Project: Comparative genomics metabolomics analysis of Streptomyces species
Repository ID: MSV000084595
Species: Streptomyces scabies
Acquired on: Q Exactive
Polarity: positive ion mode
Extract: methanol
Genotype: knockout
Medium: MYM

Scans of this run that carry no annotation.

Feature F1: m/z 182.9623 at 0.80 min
intense (above 30% of base peak): 134.999, 153.009, 162.994
moderate (5-30%): 105.004, 116.988, 144.983, 172.978
faint (below 5%): 86.993

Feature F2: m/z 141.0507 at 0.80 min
intense (above 30% of base peak): 101.026, 119.019, 137.030
moderate (5-30%): 100.025, 101.009, 113.964, 114.040, 118.035, 119.036, 124.087, 132.051
faint (below 5%): 81.045, 105.004, 131.974

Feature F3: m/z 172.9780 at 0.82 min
intense (above 30% of base peak): 134.999, 162.994
moderate (5-30%): 105.004, 144.983, 153.010, 172.978
faint (below 5%): 116.989, 123.014, 131.019, 145.035, 163.045

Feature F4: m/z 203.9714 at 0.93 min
intense (above 30% of base peak): 137.997, 165.992, 193.987
moderate (5-30%): 136.000, 136.996, 155.007, 156.008, 164.991, 175.977, 192.986, 203.972
faint (below 5%): 119.987, 147.981, 191.990

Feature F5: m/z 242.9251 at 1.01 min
intense (above 30% of base peak): 106.951, 219.985
moderate (5-30%): 136.000, 163.995, 191.990, 201.974, 218.984
faint (below 5%): 90.977, 154.010, 174.938, 190.989

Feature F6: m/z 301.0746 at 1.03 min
intense (above 30% of base peak): 164.921, 301.075
moderate (5-30%): 232.908
faint (below 5%): 77.083, 90.977, 146.124, 254.119, 272.980

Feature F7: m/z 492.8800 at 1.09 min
intense (above 30% of base peak): 90.977, 106.951, 288.918
moderate (5-30%): 158.964, 174.938, 220.931, 226.952, 242.926, 272.944
faint (below 5%): 204.957, 221.030, 356.905

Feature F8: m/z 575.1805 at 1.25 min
intense (above 30% of base peak): 232.061, 233.065, 365.105, 366.109
moderate (5-30%): 144.993, 185.042, 203.053, 204.056
faint (below 5%): 145.996, 186.045

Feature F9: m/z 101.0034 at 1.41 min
intense (above 30% of base peak): 101.004
moderate (5-30%): 73.040, 83.050, 84.081
faint (below 5%): 86.904

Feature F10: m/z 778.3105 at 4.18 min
intense (above 30% of base peak): 152.057
moderate (5-30%): 138.055, 204.087
faint (below 5%): 126.055, 144.066, 168.066, 186.076, 268.104, 276.108

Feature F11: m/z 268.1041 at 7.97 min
intense (above 30% of base peak): 164.057, 190.072, 208.083, 250.093, 268.103
moderate (5-30%): 70.066, 84.081, 120.056, 136.062, 148.050, 152.057, 166.061, 209.128, 226.093

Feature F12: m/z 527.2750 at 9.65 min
intense (above 30% of base peak): 70.066, 81.070, 83.050, 100.040, 105.070, 107.086, 119.086, 138.055, 144.029, 182.045, 436.211, 491.253, 509.264, 527.282

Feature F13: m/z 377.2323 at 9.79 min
intense (above 30% of base peak): 377.232
moderate (5-30%): 81.070, 93.070, 95.086, 105.070, 107.086, 109.102, 113.060, 116.071, 119.086, 120.081, 133.101, 345.206, 359.222

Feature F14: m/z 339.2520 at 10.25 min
intense (above 30% of base peak): 139.112, 151.112, 169.122, 183.138, 339.250
moderate (5-30%): 81.070, 93.070, 107.086, 109.065, 121.101, 127.112, 133.101, 165.127, 321.240

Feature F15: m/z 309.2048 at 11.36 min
intense (above 30% of base peak): 79.055, 81.070, 93.070, 95.086, 102.995, 105.070, 107.086, 109.102, 119.086, 121.101, 133.101, 277.216, 291.195, 309.204

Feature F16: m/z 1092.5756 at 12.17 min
intense (above 30% of base peak): 501.282, 502.286, 726.419, 727.422
moderate (5-30%): 389.147, 390.150, 666.404, 683.435
faint (below 5%): 204.137, 248.125, 273.147, 665.403, 682.425

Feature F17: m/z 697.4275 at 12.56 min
intense (above 30% of base peak): 516.301, 517.304
moderate (5-30%): 515.301, 629.393
faint (below 5%): 205.048, 205.121, 233.117, 235.132, 273.146, 459.239, 485.256, 501.284, 628.387, 667.384

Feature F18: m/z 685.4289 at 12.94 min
intense (above 30% of base peak): 502.285, 503.263
moderate (5-30%): 135.080, 235.130, 399.250, 485.250, 501.282, 505.268, 515.296, 565.385, 583.396
faint (below 5%): 205.047, 413.193, 453.223

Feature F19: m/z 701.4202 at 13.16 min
intense (above 30% of base peak): 517.277, 701.421
moderate (5-30%): 125.096, 126.100
faint (below 5%): 81.070, 85.065, 95.086, 107.086, 347.183, 441.261, 473.287, 501.282, 634.440, 652.452

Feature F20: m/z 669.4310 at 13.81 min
intense (above 30% of base peak): 244.079, 485.286, 486.291
moderate (5-30%): 81.071, 181.026, 224.053, 226.068, 242.064, 245.081, 442.301, 502.287, 503.289, 504.291, 614.270

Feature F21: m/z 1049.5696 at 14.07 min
intense (above 30% of base peak): 387.131, 388.134, 405.142, 406.145, 501.283, 502.286, 667.417, 668.422
faint (below 5%): 91.925, 302.080, 387.081, 502.219, 585.339, 586.340

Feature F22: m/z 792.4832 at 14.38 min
intense (above 30% of base peak): 792.484
moderate (5-30%): 81.071, 93.070, 95.086, 107.086, 109.102, 119.086, 133.101, 263.309, 425.446
faint (below 5%): 83.086, 147.117, 386.357, 588.936

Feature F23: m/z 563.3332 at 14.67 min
intense (above 30% of base peak): 563.332
moderate (5-30%): 83.971, 95.032, 95.086, 107.893, 109.102, 121.102, 145.102, 206.987, 249.959, 283.781, 329.269, 415.321
faint (below 5%): 223.896

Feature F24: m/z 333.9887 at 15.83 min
intense (above 30% of base peak): 289.009, 333.989
moderate (5-30%): 82.066, 146.060, 187.983, 209.985, 247.016, 249.962, 300.001, 301.009, 307.020, 310.954
faint (below 5%): 293.047, 330.035
